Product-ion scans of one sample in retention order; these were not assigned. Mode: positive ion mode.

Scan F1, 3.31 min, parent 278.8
- [112.4, 4]
- [115.5, 3]
- [148.8, 27]
- [166.7, 32]
- [180.7, 6]
- [202.4, 8]
- [203.8, 14]
- [204.5, 100]
- [222.7, 8]
- [237.0, 4]
- [250.6, 8]
- [260.7, 19]
- [261.8, 6]
- [279.2, 19]

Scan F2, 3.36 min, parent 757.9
- [266.7, 8]
- [280.8, 5]
- [282.6, 8]
- [294.4, 5]
- [297.8, 19]
- [298.5, 100]
- [312.4, 22]
- [354.5, 8]
- [358.5, 28]
- [414.7, 6]
- [428.8, 31]
- [460.2, 4]
- [502.7, 67]
- [520.4, 4]

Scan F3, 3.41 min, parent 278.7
- [100.8, 8]
- [139.1, 9]
- [148.7, 58]
- [166.6, 85]
- [193.4, 10]
- [203.9, 65]
- [204.6, 100]
- [222.6, 13]
- [240.8, 9]
- [242.5, 13]
- [246.6, 14]
- [260.6, 17]
- [263.2, 9]
- [278.9, 62]

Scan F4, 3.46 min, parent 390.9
- [112.5, 4]
- [148.8, 100]
- [162.8, 4]
- [166.6, 45]
- [180.6, 2]
- [259.0, 1]
- [260.4, 22]
- [277.6, 2]
- [278.6, 73]

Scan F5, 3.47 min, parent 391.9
- [112.3, 6]
- [148.9, 68]
- [149.8, 2]
- [162.8, 2]
- [166.6, 29]
- [167.7, 1]
- [180.6, 4]
- [257.1, 2]
- [258.4, 3]
- [259.1, 3]
- [259.9, 16]
- [260.5, 34]
- [278.6, 100]
- [279.6, 2]

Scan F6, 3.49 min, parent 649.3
- [515.9, 59]
- [520.3, 18]
- [522.0, 33]
- [536.5, 28]
- [573.1, 20]
- [588.2, 16]
- [592.8, 20]
- [617.0, 9]
- [626.7, 88]
- [631.3, 100]
- [633.7, 19]

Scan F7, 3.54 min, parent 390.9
- [112.5, 4]
- [148.9, 100]
- [162.9, 4]
- [165.9, 2]
- [166.6, 57]
- [180.6, 2]
- [255.3, 1]
- [258.7, 4]
- [260.3, 30]
- [277.7, 2]
- [278.6, 86]
- [358.8, 1]

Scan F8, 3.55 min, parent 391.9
- [112.5, 6]
- [148.9, 85]
- [149.9, 2]
- [162.9, 3]
- [166.7, 35]
- [180.5, 3]
- [257.6, 2]
- [258.5, 3]
- [259.2, 2]
- [260.4, 70]
- [261.5, 2]
- [277.8, 2]
- [278.6, 100]
- [279.6, 2]

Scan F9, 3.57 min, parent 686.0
- [354.7, 5]
- [355.8, 11]
- [356.8, 4]
- [358.5, 18]
- [359.5, 21]
- [360.5, 17]
- [372.5, 6]
- [428.8, 96]
- [429.8, 100]
- [430.7, 70]
- [461.3, 8]
- [462.4, 5]
- [667.6, 6]
- [686.0, 14]

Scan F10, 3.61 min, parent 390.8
- [112.4, 6]
- [148.8, 100]
- [162.8, 3]
- [165.8, 1]
- [166.6, 53]
- [180.6, 4]
- [259.9, 11]
- [260.6, 15]
- [277.9, 4]
- [278.7, 80]
- [358.8, 1]

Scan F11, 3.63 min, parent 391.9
- [111.9, 1]
- [112.6, 6]
- [147.9, 1]
- [148.8, 70]
- [149.8, 2]
- [162.9, 5]
- [166.6, 34]
- [180.6, 2]
- [258.8, 2]
- [260.3, 66]
- [277.9, 3]
- [278.7, 100]
- [279.5, 2]

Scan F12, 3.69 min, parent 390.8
- [112.5, 4]
- [148.2, 2]
- [148.9, 100]
- [162.9, 1]
- [165.9, 1]
- [166.6, 49]
- [180.4, 3]
- [181.2, 1]
- [258.4, 2]
- [259.2, 1]
- [260.3, 23]
- [277.9, 2]
- [278.6, 86]

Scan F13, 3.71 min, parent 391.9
- [112.5, 6]
- [121.1, 1]
- [148.9, 76]
- [149.8, 3]
- [162.6, 3]
- [166.6, 34]
- [167.5, 2]
- [180.5, 3]
- [259.3, 5]
- [260.3, 53]
- [261.6, 2]
- [278.0, 7]
- [278.7, 100]
- [279.6, 2]

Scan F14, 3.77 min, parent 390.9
- [112.4, 6]
- [148.9, 100]
- [163.0, 4]
- [166.6, 51]
- [180.6, 3]
- [259.1, 1]
- [260.4, 23]
- [277.3, 1]
- [278.6, 79]

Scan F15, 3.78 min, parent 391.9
- [112.5, 5]
- [148.9, 74]
- [149.6, 2]
- [162.9, 2]
- [166.7, 32]
- [180.6, 2]
- [257.9, 1]
- [258.7, 2]
- [259.6, 12]
- [260.4, 43]
- [277.0, 1]
- [278.6, 100]
- [279.7, 2]

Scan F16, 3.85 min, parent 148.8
- [58.5, 2]
- [72.8, 4]
- [92.8, 2]
- [116.6, 2]
- [120.9, 4]
- [122.0, 6]
- [129.8, 3]
- [130.7, 14]
- [131.6, 2]
- [134.5, 2]
- [148.8, 100]

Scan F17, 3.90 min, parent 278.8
- [148.2, 3]
- [148.9, 26]
- [149.7, 3]
- [166.0, 3]
- [166.7, 38]
- [191.9, 5]
- [204.4, 100]
- [217.4, 3]
- [222.3, 2]
- [242.7, 3]
- [246.7, 9]
- [250.7, 2]
- [260.8, 24]
- [278.8, 33]

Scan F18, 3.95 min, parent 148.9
- [72.5, 5]
- [87.0, 3]
- [100.9, 4]
- [101.6, 2]
- [104.6, 3]
- [116.4, 8]
- [120.8, 1]
- [130.6, 2]
- [133.1, 1]
- [148.9, 100]

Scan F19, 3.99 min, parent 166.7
- [108.9, 4]
- [119.8, 40]
- [120.8, 13]
- [124.9, 7]
- [138.1, 3]
- [138.7, 6]
- [147.0, 1]
- [148.0, 10]
- [148.7, 49]
- [165.1, 3]
- [166.8, 100]

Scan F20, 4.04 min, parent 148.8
- [72.3, 1]
- [100.4, 1]
- [106.6, 1]
- [116.5, 7]
- [119.7, 3]
- [120.8, 4]
- [129.7, 5]
- [130.7, 12]
- [134.5, 2]
- [148.8, 100]

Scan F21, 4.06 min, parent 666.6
- [361.1, 26]
- [595.1, 45]
- [613.1, 45]
- [644.1, 30]
- [648.8, 100]
- [666.3, 98]

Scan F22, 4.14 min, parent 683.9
- [224.6, 2]
- [268.8, 3]
- [298.3, 5]
- [342.4, 2]
- [354.8, 14]
- [356.7, 3]
- [358.4, 41]
- [372.5, 4]
- [386.4, 3]
- [428.8, 100]
- [444.3, 2]
- [446.4, 2]
- [460.5, 4]
- [683.8, 11]

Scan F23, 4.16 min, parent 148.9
- [72.2, 2]
- [93.7, 2]
- [104.8, 7]
- [116.6, 2]
- [120.5, 2]
- [121.7, 5]
- [130.9, 6]
- [132.5, 4]
- [134.5, 2]
- [148.8, 100]

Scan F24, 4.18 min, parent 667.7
- [423.8, 73]
- [519.9, 62]
- [523.2, 43]
- [555.0, 32]
- [595.6, 42]
- [608.6, 100]
- [617.9, 11]
- [631.0, 93]
- [640.3, 66]
- [667.9, 20]

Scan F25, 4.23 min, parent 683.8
- [238.5, 4]
- [284.6, 3]
- [294.7, 2]
- [298.5, 4]
- [354.8, 12]
- [357.5, 2]
- [358.4, 34]
- [370.8, 2]
- [372.5, 6]
- [386.3, 2]
- [428.7, 100]
- [444.6, 3]
- [460.4, 3]
- [683.8, 5]

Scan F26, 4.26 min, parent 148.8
- [58.0, 2]
- [72.7, 5]
- [85.6, 5]
- [104.7, 1]
- [115.0, 1]
- [116.5, 5]
- [120.6, 1]
- [121.8, 1]
- [125.6, 2]
- [129.8, 1]
- [130.7, 13]
- [131.6, 4]
- [132.9, 1]
- [148.9, 100]

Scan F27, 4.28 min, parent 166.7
- [106.9, 1]
- [110.8, 7]
- [119.8, 50]
- [120.9, 14]
- [138.7, 11]
- [148.7, 41]
- [149.7, 6]
- [152.6, 5]
- [166.8, 100]

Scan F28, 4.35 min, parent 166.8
- [109.1, 1]
- [119.8, 14]
- [120.8, 16]
- [138.6, 9]
- [148.1, 11]
- [148.8, 51]
- [149.9, 6]
- [162.9, 1]
- [166.8, 100]

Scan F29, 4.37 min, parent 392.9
- [112.5, 4]
- [113.3, 9]
- [148.9, 76]
- [149.9, 59]
- [150.9, 6]
- [166.7, 41]
- [167.8, 15]
- [168.7, 6]
- [260.4, 57]
- [261.5, 49]
- [262.6, 4]
- [278.7, 65]
- [279.7, 100]
- [280.6, 20]

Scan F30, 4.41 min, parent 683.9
- [284.7, 4]
- [294.8, 2]
- [298.5, 5]
- [354.7, 11]
- [357.7, 2]
- [358.4, 35]
- [370.8, 3]
- [372.6, 2]
- [418.8, 2]
- [428.7, 100]
- [446.4, 3]
- [460.2, 6]
- [460.9, 2]
- [683.9, 3]

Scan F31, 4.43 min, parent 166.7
- [93.5, 5]
- [95.0, 1]
- [102.1, 1]
- [119.8, 19]
- [121.1, 7]
- [122.8, 3]
- [138.8, 17]
- [148.7, 56]
- [149.8, 4]
- [152.4, 5]
- [164.9, 5]
- [166.8, 100]

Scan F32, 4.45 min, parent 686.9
- [355.0, 6]
- [356.8, 6]
- [358.6, 11]
- [359.6, 8]
- [360.4, 15]
- [428.8, 53]
- [429.8, 32]
- [430.8, 100]
- [431.8, 29]
- [444.7, 5]
- [446.7, 7]
- [462.5, 7]
- [668.5, 8]
- [686.9, 5]

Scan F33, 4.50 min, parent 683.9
- [268.8, 1]
- [284.4, 2]
- [298.5, 3]
- [354.8, 11]
- [356.7, 1]
- [357.9, 10]
- [358.6, 30]
- [372.5, 3]
- [428.1, 2]
- [428.7, 100]
- [444.6, 3]
- [446.2, 2]
- [460.4, 4]
- [683.8, 7]

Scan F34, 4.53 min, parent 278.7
- [148.7, 75]
- [166.6, 85]
- [173.2, 10]
- [200.4, 8]
- [202.6, 6]
- [203.6, 10]
- [204.6, 100]
- [242.6, 11]
- [249.8, 8]
- [250.7, 21]
- [259.6, 16]
- [260.6, 39]
- [277.1, 12]
- [278.9, 53]

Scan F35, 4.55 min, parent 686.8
- [354.8, 6]
- [356.8, 8]
- [358.6, 9]
- [359.5, 10]
- [360.5, 12]
- [428.8, 41]
- [429.8, 34]
- [430.8, 100]
- [431.9, 8]
- [446.2, 3]
- [460.7, 3]
- [461.4, 3]
- [462.5, 4]
- [685.1, 6]

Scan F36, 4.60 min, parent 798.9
- [384.7, 14]
- [459.4, 26]
- [461.1, 7]
- [535.7, 9]
- [548.6, 100]
- [589.8, 20]
- [679.2, 58]
- [685.7, 18]
- [738.7, 17]
- [766.8, 50]
- [798.9, 60]

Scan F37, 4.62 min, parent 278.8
- [148.9, 33]
- [166.5, 72]
- [180.6, 9]
- [203.0, 7]
- [204.5, 100]
- [210.6, 5]
- [221.7, 5]
- [227.6, 11]
- [232.7, 5]
- [242.7, 7]
- [250.7, 11]
- [260.0, 19]
- [261.7, 5]
- [278.9, 42]

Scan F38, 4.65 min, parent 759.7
- [266.8, 9]
- [280.9, 14]
- [282.8, 12]
- [298.5, 100]
- [299.5, 76]
- [300.4, 8]
- [358.4, 18]
- [359.4, 22]
- [428.7, 40]
- [429.8, 36]
- [502.8, 61]
- [503.7, 84]
- [504.7, 21]
- [741.7, 10]

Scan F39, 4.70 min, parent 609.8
- [238.4, 5]
- [284.6, 12]
- [298.4, 10]
- [354.1, 2]
- [354.8, 100]
- [370.6, 6]
- [372.1, 6]
- [386.3, 8]
- [414.6, 2]
- [418.4, 1]
- [464.2, 1]
- [576.7, 4]
- [592.5, 1]
- [609.9, 8]

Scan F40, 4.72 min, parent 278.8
- [148.8, 41]
- [149.7, 12]
- [166.7, 47]
- [203.9, 30]
- [204.6, 53]
- [209.8, 9]
- [220.8, 9]
- [233.8, 22]
- [242.1, 8]
- [242.8, 11]
- [260.5, 80]
- [261.8, 17]
- [264.4, 8]
- [278.8, 100]

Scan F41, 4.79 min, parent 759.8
- [280.9, 10]
- [282.8, 7]
- [297.5, 9]
- [298.5, 100]
- [299.5, 50]
- [300.4, 16]
- [358.4, 24]
- [359.3, 9]
- [428.8, 42]
- [429.8, 41]
- [502.7, 42]
- [503.7, 85]
- [504.7, 15]
- [741.3, 10]

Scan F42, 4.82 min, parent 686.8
- [354.8, 6]
- [356.8, 17]
- [358.0, 5]
- [358.7, 9]
- [359.6, 9]
- [360.4, 13]
- [428.8, 52]
- [429.9, 46]
- [430.8, 100]
- [431.8, 10]
- [444.7, 4]
- [446.7, 5]
- [462.6, 5]
- [668.5, 9]

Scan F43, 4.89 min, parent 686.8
- [354.8, 5]
- [355.9, 5]
- [356.8, 3]
- [358.4, 10]
- [359.3, 3]
- [360.5, 20]
- [428.8, 50]
- [429.8, 32]
- [430.8, 100]
- [445.7, 3]
- [448.3, 3]
- [652.6, 3]
- [668.7, 8]
- [685.0, 3]

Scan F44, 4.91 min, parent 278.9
- [142.6, 9]
- [148.8, 42]
- [159.0, 5]
- [166.6, 68]
- [178.8, 5]
- [180.7, 9]
- [203.9, 14]
- [204.6, 100]
- [219.2, 6]
- [222.7, 8]
- [245.9, 11]
- [249.3, 6]
- [260.7, 17]
- [278.9, 70]

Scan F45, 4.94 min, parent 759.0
- [267.8, 3]
- [280.9, 5]
- [283.7, 4]
- [298.4, 100]
- [299.5, 26]
- [354.8, 5]
- [358.3, 17]
- [359.4, 10]
- [415.7, 3]
- [428.8, 40]
- [429.8, 20]
- [502.7, 60]
- [503.8, 31]
- [740.5, 6]

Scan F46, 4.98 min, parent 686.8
- [354.8, 10]
- [355.7, 8]
- [356.8, 10]
- [358.4, 11]
- [359.5, 7]
- [360.6, 10]
- [374.4, 4]
- [428.7, 42]
- [429.9, 39]
- [430.8, 100]
- [431.8, 13]
- [446.7, 5]
- [462.5, 4]
- [668.6, 5]

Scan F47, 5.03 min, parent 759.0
- [266.8, 5]
- [282.3, 5]
- [297.1, 5]
- [298.5, 100]
- [299.5, 26]
- [312.6, 4]
- [358.3, 13]
- [359.4, 11]
- [428.7, 48]
- [429.7, 13]
- [460.5, 4]
- [502.7, 65]
- [503.7, 27]
- [740.4, 6]

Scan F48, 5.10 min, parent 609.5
- [238.7, 7]
- [266.7, 5]
- [268.9, 8]
- [284.6, 17]
- [297.9, 7]
- [298.5, 12]
- [354.8, 100]
- [370.7, 8]
- [372.3, 12]
- [386.3, 19]
- [482.4, 6]
- [489.0, 5]
- [550.5, 4]
- [609.8, 4]

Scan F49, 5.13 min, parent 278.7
- [122.9, 17]
- [148.8, 45]
- [162.9, 8]
- [166.6, 30]
- [174.6, 11]
- [193.5, 11]
- [203.8, 33]
- [204.6, 100]
- [209.5, 18]
- [245.5, 13]
- [246.3, 15]
- [260.0, 41]
- [260.8, 53]
- [279.0, 20]

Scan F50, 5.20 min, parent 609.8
- [238.2, 8]
- [238.8, 2]
- [282.4, 3]
- [284.8, 12]
- [298.5, 12]
- [354.2, 2]
- [354.8, 100]
- [370.6, 8]
- [372.3, 10]
- [386.3, 5]
- [488.9, 3]
- [576.7, 2]
- [592.6, 3]
- [609.9, 6]

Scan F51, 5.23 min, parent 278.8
- [148.9, 34]
- [151.7, 5]
- [162.6, 6]
- [165.8, 8]
- [166.6, 59]
- [203.0, 8]
- [203.8, 12]
- [204.6, 100]
- [235.3, 6]
- [236.6, 5]
- [242.7, 11]
- [246.8, 15]
- [260.6, 44]
- [279.0, 55]

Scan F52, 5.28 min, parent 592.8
- [421.6, 45]
- [452.5, 81]
- [462.7, 29]
- [465.6, 100]
- [475.8, 89]
- [479.8, 31]
- [520.0, 22]
- [564.1, 88]
- [593.1, 30]

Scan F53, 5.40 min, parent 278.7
- [86.5, 14]
- [120.8, 9]
- [135.7, 11]
- [148.9, 39]
- [152.0, 8]
- [166.5, 86]
- [203.2, 24]
- [204.4, 100]
- [208.9, 16]
- [246.9, 8]
- [250.0, 26]
- [260.1, 8]
- [260.8, 34]
- [278.8, 98]

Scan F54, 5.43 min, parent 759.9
- [297.8, 11]
- [298.6, 100]
- [299.5, 44]
- [300.6, 17]
- [312.5, 9]
- [355.7, 10]
- [358.6, 24]
- [359.4, 12]
- [428.8, 21]
- [429.7, 32]
- [430.7, 12]
- [502.8, 35]
- [503.7, 79]
- [504.8, 23]

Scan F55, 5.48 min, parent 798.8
- [311.3, 40]
- [368.4, 80]
- [412.9, 46]
- [441.7, 32]
- [590.9, 19]
- [663.7, 22]
- [681.6, 79]
- [700.6, 43]
- [739.1, 97]
- [770.9, 12]
- [780.4, 100]
- [798.9, 57]

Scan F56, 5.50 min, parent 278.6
- [148.9, 50]
- [166.6, 41]
- [178.7, 7]
- [182.9, 10]
- [204.5, 100]
- [209.9, 7]
- [221.7, 7]
- [231.9, 11]
- [242.6, 19]
- [249.8, 15]
- [259.6, 7]
- [260.7, 45]
- [261.7, 6]
- [278.9, 37]

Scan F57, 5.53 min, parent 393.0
- [112.1, 5]
- [113.1, 6]
- [148.8, 58]
- [149.9, 52]
- [150.8, 7]
- [166.7, 40]
- [167.7, 19]
- [259.2, 3]
- [260.1, 19]
- [260.8, 26]
- [261.5, 34]
- [278.7, 45]
- [279.7, 100]
- [280.7, 13]

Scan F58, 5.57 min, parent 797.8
- [323.6, 14]
- [516.0, 34]
- [599.8, 40]
- [670.3, 66]
- [721.6, 100]
- [736.0, 43]
- [737.9, 28]
- [745.3, 44]
- [752.8, 20]

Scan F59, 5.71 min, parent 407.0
- [164.6, 26]
- [196.4, 33]
- [231.5, 38]
- [251.9, 27]
- [259.8, 24]
- [275.5, 73]
- [278.7, 39]
- [300.6, 19]
- [376.5, 46]
- [386.4, 25]
- [389.0, 100]
- [389.9, 43]
- [393.8, 46]
- [407.0, 42]

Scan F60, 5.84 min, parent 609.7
- [238.4, 6]
- [268.7, 2]
- [282.9, 2]
- [284.6, 14]
- [298.4, 15]
- [354.8, 100]
- [370.7, 7]
- [371.7, 2]
- [372.5, 3]
- [386.2, 10]
- [414.9, 2]
- [576.4, 2]
- [592.6, 3]
- [609.7, 4]

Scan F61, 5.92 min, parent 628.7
- [360.1, 27]
- [368.9, 7]
- [414.9, 100]
- [432.9, 44]
- [457.9, 10]
- [496.8, 32]
- [539.6, 5]
- [543.4, 11]
- [552.7, 4]
- [564.6, 40]
- [605.1, 31]
- [610.2, 24]

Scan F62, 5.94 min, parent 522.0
- [297.3, 10]
- [298.5, 4]
- [301.1, 3]
- [317.6, 3]
- [351.2, 13]
- [365.5, 3]
- [381.6, 4]
- [390.8, 8]
- [394.7, 5]
- [395.5, 42]
- [408.7, 5]
- [409.6, 100]
- [475.9, 3]
- [521.8, 17]

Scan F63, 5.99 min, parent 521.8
- [221.7, 2]
- [283.3, 3]
- [297.4, 3]
- [300.4, 4]
- [333.4, 3]
- [350.1, 3]
- [351.2, 13]
- [365.1, 2]
- [394.8, 4]
- [395.5, 35]
- [404.7, 2]
- [408.4, 3]
- [409.6, 100]
- [522.0, 3]

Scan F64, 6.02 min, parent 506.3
- [194.3, 18]
- [264.0, 29]
- [272.6, 16]
- [278.5, 24]
- [301.5, 26]
- [309.9, 21]
- [311.1, 29]
- [356.8, 15]
- [390.6, 100]
- [395.9, 18]
- [400.3, 22]
- [483.0, 17]
- [490.9, 19]
- [506.6, 28]

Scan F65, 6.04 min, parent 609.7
- [238.6, 7]
- [270.8, 3]
- [280.7, 2]
- [282.8, 3]
- [284.7, 18]
- [298.5, 17]
- [354.8, 100]
- [370.7, 8]
- [371.8, 2]
- [372.5, 7]
- [386.3, 6]
- [576.5, 4]
- [592.5, 4]
- [609.9, 7]

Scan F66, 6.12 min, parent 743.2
- [270.8, 55]
- [324.5, 18]
- [466.1, 80]
- [529.1, 45]
- [542.9, 30]
- [590.9, 25]
- [594.8, 100]
- [633.8, 50]
- [638.9, 20]
- [697.1, 13]
- [724.9, 60]
- [726.0, 15]
- [743.2, 20]

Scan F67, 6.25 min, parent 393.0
- [112.6, 14]
- [148.9, 81]
- [149.9, 72]
- [166.6, 47]
- [167.6, 27]
- [168.7, 10]
- [258.5, 5]
- [259.5, 6]
- [260.4, 27]
- [261.4, 54]
- [262.3, 8]
- [278.7, 79]
- [279.7, 100]
- [280.6, 23]

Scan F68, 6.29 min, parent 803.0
- [357.4, 21]
- [412.7, 57]
- [430.4, 52]
- [532.5, 52]
- [592.3, 19]
- [593.6, 42]
- [630.2, 44]
- [676.6, 23]
- [687.6, 100]
- [712.0, 87]
- [730.6, 31]
- [771.5, 33]
- [785.2, 18]
- [803.0, 32]

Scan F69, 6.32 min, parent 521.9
- [279.7, 2]
- [297.4, 5]
- [333.6, 5]
- [351.1, 11]
- [365.7, 5]
- [383.0, 2]
- [390.9, 2]
- [394.8, 3]
- [395.5, 41]
- [408.8, 5]
- [409.6, 100]
- [410.7, 2]
- [504.5, 4]
- [521.8, 8]

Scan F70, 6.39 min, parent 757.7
- [238.4, 3]
- [266.8, 10]
- [268.6, 5]
- [282.5, 6]
- [297.6, 9]
- [298.5, 100]
- [344.6, 3]
- [354.7, 9]
- [357.2, 5]
- [358.4, 19]
- [414.7, 8]
- [428.7, 50]
- [501.9, 3]
- [502.7, 64]

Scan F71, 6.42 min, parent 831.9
- [266.6, 25]
- [268.8, 28]
- [281.1, 41]
- [298.4, 73]
- [354.7, 100]
- [358.3, 34]
- [372.2, 14]
- [502.7, 17]
- [659.5, 11]
- [700.7, 8]
- [712.6, 18]
- [726.9, 11]
- [742.0, 10]
- [832.2, 13]

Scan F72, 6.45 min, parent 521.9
- [239.3, 3]
- [297.8, 3]
- [300.5, 6]
- [333.6, 3]
- [350.5, 5]
- [351.4, 5]
- [365.3, 3]
- [381.6, 3]
- [393.9, 2]
- [394.8, 4]
- [395.6, 48]
- [407.7, 3]
- [409.6, 100]
- [522.0, 6]

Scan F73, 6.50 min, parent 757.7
- [238.1, 4]
- [266.8, 6]
- [280.5, 4]
- [282.4, 12]
- [296.7, 4]
- [298.4, 100]
- [312.4, 5]
- [344.5, 4]
- [354.7, 7]
- [358.4, 38]
- [372.4, 4]
- [414.8, 12]
- [428.7, 47]
- [502.6, 45]

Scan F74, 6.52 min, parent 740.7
- [284.0, 91]
- [333.0, 100]
- [466.4, 75]
- [479.8, 63]
- [493.8, 63]
- [512.3, 80]
- [533.5, 58]
- [578.0, 34]
- [619.2, 26]
- [649.1, 67]
- [705.1, 34]

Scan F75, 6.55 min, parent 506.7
- [221.6, 22]
- [282.7, 39]
- [297.9, 30]
- [309.9, 32]
- [311.1, 28]
- [367.6, 30]
- [377.2, 50]
- [384.2, 27]
- [390.8, 100]
- [414.5, 23]
- [431.8, 31]
- [462.8, 29]
- [475.7, 44]
- [488.4, 30]

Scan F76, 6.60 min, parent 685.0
- [238.6, 2]
- [268.9, 2]
- [284.7, 3]
- [298.3, 4]
- [354.7, 18]
- [355.7, 8]
- [358.5, 22]
- [359.4, 13]
- [372.7, 4]
- [428.8, 100]
- [429.8, 50]
- [446.0, 3]
- [460.8, 3]
- [684.8, 8]

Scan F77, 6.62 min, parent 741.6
- [318.8, 41]
- [335.7, 78]
- [434.6, 47]
- [505.0, 87]
- [511.6, 55]
- [517.7, 55]
- [537.7, 57]
- [552.0, 80]
- [578.6, 73]
- [628.0, 40]
- [628.6, 53]
- [642.9, 66]
- [690.5, 50]
- [724.2, 100]

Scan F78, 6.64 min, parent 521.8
- [297.5, 5]
- [300.5, 2]
- [331.5, 2]
- [333.4, 7]
- [351.2, 13]
- [389.7, 3]
- [395.5, 51]
- [397.5, 2]
- [405.0, 3]
- [405.7, 2]
- [409.0, 14]
- [409.6, 100]
- [504.5, 3]
- [521.8, 6]

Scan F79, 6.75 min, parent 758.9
- [280.8, 7]
- [282.5, 13]
- [297.4, 6]
- [298.5, 100]
- [299.6, 14]
- [354.7, 5]
- [358.4, 21]
- [359.4, 6]
- [414.8, 8]
- [428.7, 60]
- [429.8, 12]
- [502.7, 85]
- [503.7, 20]
- [740.7, 11]

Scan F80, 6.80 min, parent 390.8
- [112.6, 3]
- [120.9, 1]
- [148.8, 100]
- [166.6, 45]
- [258.8, 2]
- [260.3, 19]
- [277.7, 4]
- [278.6, 80]

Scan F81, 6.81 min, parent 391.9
- [112.5, 6]
- [148.8, 67]
- [166.6, 23]
- [256.8, 1]
- [258.8, 4]
- [259.5, 6]
- [260.4, 54]
- [277.7, 4]
- [278.6, 100]
- [279.9, 2]
- [392.1, 1]

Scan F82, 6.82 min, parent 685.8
- [342.4, 3]
- [354.7, 4]
- [355.9, 5]
- [358.5, 13]
- [359.5, 12]
- [360.4, 5]
- [428.7, 51]
- [429.8, 100]
- [430.8, 23]
- [445.7, 3]
- [461.5, 2]
- [489.8, 2]
- [667.5, 11]
- [685.9, 2]

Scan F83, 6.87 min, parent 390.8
- [112.5, 6]
- [148.9, 100]
- [166.6, 52]
- [258.5, 2]
- [259.7, 7]
- [260.5, 24]
- [277.5, 3]
- [278.6, 93]
- [358.6, 4]

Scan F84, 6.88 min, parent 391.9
- [112.5, 6]
- [148.9, 81]
- [149.9, 2]
- [166.1, 3]
- [166.7, 27]
- [180.5, 2]
- [255.7, 2]
- [258.8, 3]
- [259.5, 4]
- [260.4, 64]
- [277.5, 2]
- [278.6, 100]
- [358.7, 2]
- [376.2, 2]

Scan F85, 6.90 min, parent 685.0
- [238.5, 3]
- [298.5, 4]
- [342.8, 5]
- [354.8, 21]
- [355.7, 9]
- [358.4, 23]
- [359.4, 13]
- [428.8, 100]
- [429.8, 63]
- [432.1, 3]
- [444.8, 5]
- [445.8, 3]
- [683.0, 2]
- [684.9, 13]

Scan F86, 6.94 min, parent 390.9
- [112.6, 5]
- [148.9, 100]
- [165.9, 1]
- [166.6, 56]
- [257.7, 1]
- [258.4, 2]
- [259.5, 4]
- [260.4, 25]
- [277.9, 3]
- [278.7, 84]
- [358.5, 2]
- [376.6, 1]

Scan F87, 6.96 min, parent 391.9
- [111.9, 1]
- [112.5, 3]
- [148.8, 71]
- [149.9, 2]
- [166.7, 24]
- [167.7, 1]
- [258.6, 3]
- [259.7, 14]
- [260.5, 40]
- [261.4, 1]
- [277.6, 1]
- [278.6, 100]
- [279.8, 1]
- [376.6, 1]

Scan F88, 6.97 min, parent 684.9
- [284.6, 3]
- [298.5, 5]
- [354.7, 10]
- [355.7, 3]
- [358.5, 28]
- [359.6, 6]
- [428.7, 100]
- [429.8, 35]
- [444.7, 3]
- [445.6, 3]
- [446.7, 3]
- [460.5, 2]
- [683.1, 5]
- [684.8, 5]

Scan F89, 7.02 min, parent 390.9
- [112.6, 5]
- [120.9, 2]
- [148.9, 100]
- [166.0, 7]
- [166.7, 47]
- [180.5, 2]
- [259.6, 4]
- [260.5, 19]
- [277.5, 2]
- [278.6, 80]
- [358.7, 3]

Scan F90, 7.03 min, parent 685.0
- [238.1, 6]
- [284.5, 7]
- [299.6, 4]
- [354.8, 13]
- [355.7, 12]
- [357.8, 4]
- [358.5, 23]
- [359.5, 26]
- [372.3, 4]
- [428.8, 100]
- [429.8, 84]
- [444.7, 8]
- [445.9, 4]
- [684.7, 21]

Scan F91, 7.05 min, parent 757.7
- [266.8, 9]
- [280.8, 7]
- [282.0, 3]
- [282.7, 5]
- [284.4, 3]
- [297.6, 4]
- [298.4, 100]
- [341.9, 2]
- [344.5, 3]
- [354.7, 8]
- [358.4, 21]
- [414.7, 11]
- [428.7, 31]
- [502.7, 38]

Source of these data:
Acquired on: LCQ Advantage
Study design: Pseudomonas aeruginosa PA14 was grown with or without the bile acid taurolithocholic acid (TLCA) to see how it alters specialized metabolism. Extracts were separated into fractions A-G and analysed by tandem MS, with media-only and media plus TLCA controls.
Preparation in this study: Culture extracts fractionated into seven fractions (A-G), each run in triplicate; LC-MS/MS on an LCQ Advantage ion trap.
Treatment: taurolithocholic acid (TLCA)
Run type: medium control
Project: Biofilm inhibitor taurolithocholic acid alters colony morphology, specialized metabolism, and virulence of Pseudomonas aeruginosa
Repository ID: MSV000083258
